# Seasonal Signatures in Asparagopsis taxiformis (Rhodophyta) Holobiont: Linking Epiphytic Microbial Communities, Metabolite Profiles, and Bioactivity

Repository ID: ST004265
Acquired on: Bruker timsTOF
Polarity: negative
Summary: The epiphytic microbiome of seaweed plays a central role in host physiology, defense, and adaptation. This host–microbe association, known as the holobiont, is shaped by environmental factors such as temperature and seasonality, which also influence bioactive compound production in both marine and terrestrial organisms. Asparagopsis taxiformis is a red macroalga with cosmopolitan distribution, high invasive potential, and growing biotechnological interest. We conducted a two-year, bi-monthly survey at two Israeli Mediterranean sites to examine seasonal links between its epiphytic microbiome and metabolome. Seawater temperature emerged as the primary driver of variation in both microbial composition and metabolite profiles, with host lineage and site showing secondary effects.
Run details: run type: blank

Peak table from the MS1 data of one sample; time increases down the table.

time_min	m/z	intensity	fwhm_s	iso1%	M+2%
0.34	318.8765	1.3e3	8	-	-
0.52	270.9428	1.4e3	12	-	-
0.52	376.9063	1.3e3	6	-	-
0.58	452.8129	1.5e3	18	-	-
0.65	346.8478	1.4e3	18	-	-
0.65	244.9062	1.2e3	10	-	-
0.72	388.8386	1.6e3	17	-	-
0.87	384.8227	1.2e3	14	-	-
0.92	174.9475	1.2e3	5	-	-
1.08	318.8770	1.5e3	82	-	-
1.09	398.8425	1.3e3	16	-	-
1.20	278.8847	1.4e3	30	-	-
1.21	174.9470	1.3e3	6	-	-
1.28	300.8856	1.3e3	23	-	-
1.32	117.9286	1.4e3	12	-	-
1.33	158.9443	1.5e3	10	-	-
1.33	328.8800	1.2e3	17	-	-
1.38	204.9134	1.3e3	8	-	-
1.47	158.9254	1.6e3	36	-	-
1.49	300.8668	1.3e3	20	-	-
1.68	369.8354	1.5e3	120	-	-
1.75	117.9286	1.3e3	14	-	-
1.81	328.8798	1.1e3	10	-	-
1.85	300.8672	1.1e3	13	-	-
1.88	312.9142	1.5e3	33	-	-
2.14	328.8795	1.6e3	32	-	-
2.19	158.9257	1.4e3	10	-	-
2.28	117.9287	1.5e3	41	-	-
2.33	264.9087	1.5e3	21	-	-
2.43	158.9256	1.3e3	21	-	-
2.77	264.9086	1.5e3	18	-	-
2.89	328.8793	1.4e3	20	-	-
3.17	117.9287	1.4e3	7	-	-
3.24	140.9784	1.2e3	8	-	-
3.36	394.8505	1.4e3	24	-	-
3.41	204.9132	1.4e3	11	-	-
3.43	394.8505	1.4e3	24	-	-
3.44	117.9286	1.3e3	11	-	-
3.73	346.8482	1.1e3	7	-	-
3.94	204.9702	1.5e3	9	-	-
3.99	452.8124	1.3e3	12	-	-
4.01	310.9348	1.2e3	19	-	-
4.10	388.8378	1.1e3	14	-	-
4.11	142.9961	1.4e3	20	-	-
4.13	346.8490	1.4e3	21	-	-
4.25	182.9885	1.4e3	9	-	-
4.47	452.8143	1.5e3	29	-	-
4.49	288.8870	1.4e3	27	-	-
4.66	346.8508	1.3e3	43	-	-
4.66	158.9439	1.2e3	10	-	-
4.71	311.8926	1.3e3	8	-	-
4.71	201.0251	1.2e3	5	-	-
4.78	344.8775	1.5e3	26	-	-
4.78	458.8272	1.3e3	25	-	-
4.87	522.8068	1.3e3	4	-	-
4.92	344.8772	1.5e3	7	-	-
4.92	286.8907	1.1e3	8	-	-
5.02	288.8876	1.6e3	26	-	-
5.02	417.8565	1.4e3	8	-	-
5.02	546.8254	1.2e3	8	-	-
5.04	330.8796	1.5e3	73	-	-
5.15	416.8993	1.4e3	31	-	-
5.17	344.8780	1.2e3	8	-	-
5.26	512.9806	1.5e3	21	-	-
5.26	343.0630	1.2e3	12	-	-
5.32	246.9426	1.3e3	27	-	-
5.32	458.8281	1.2e3	21	-	-
5.39	114.9340	1.2e3	14	-	-
5.64	564.7923	1.2e3	16	-	-
5.71	470.8382	1.5e3	56	-	-
5.71	476.8357	1.3e3	9	-	-
5.72	336.8906	1.3e3	14	-	-
5.74	160.9491	1.1e3	7	-	-
5.88	442.8532	1.2e3	10	-	-
5.95	134.9732	1.6e3	19	-	-
5.98	142.9963	1.2e3	8	-	-
6.03	368.8840	1.3e3	10	-	-
6.08	564.7925	1.3e3	11	-	-
6.12	291.8961	1.3e3	4	-	-
6.12	195.9061	1.3e3	5	-	-
6.15	142.9964	1.2e3	8	-	-
6.19	160.9493	1.4e3	23	-	-
6.20	450.8386	1.4e3	10	-	-
6.20	138.9107	1.1e3	12	-	-
6.41	294.1798	1.1e3	9	-	-
6.41	335.8997	1.1e3	12	-	-
6.43	556.7966	1.4e3	27	-	-
6.44	482.8716	1.1e3	11	-	-
6.46	640.7800	1.1e3	8	-	-
6.52	423.1410	1.5e3	4	-	-
6.52	425.8469	1.4e3	62	-	-
6.52	580.8121	1.4e3	14	-	-
6.55	317.1762	1.3e3	6	-	-
6.57	564.7921	1.3e3	23	-	-
6.57	189.9431	1.1e3	15	-	-
6.64	142.9962	1.2e3	7	-	-
6.64	195.9057	1.1e3	13	-	-
6.65	144.9658	1.2e3	4	-	-
6.75	145.9708	1.2e3	12	-	-
6.80	335.9001	1.2e3	15	-	-
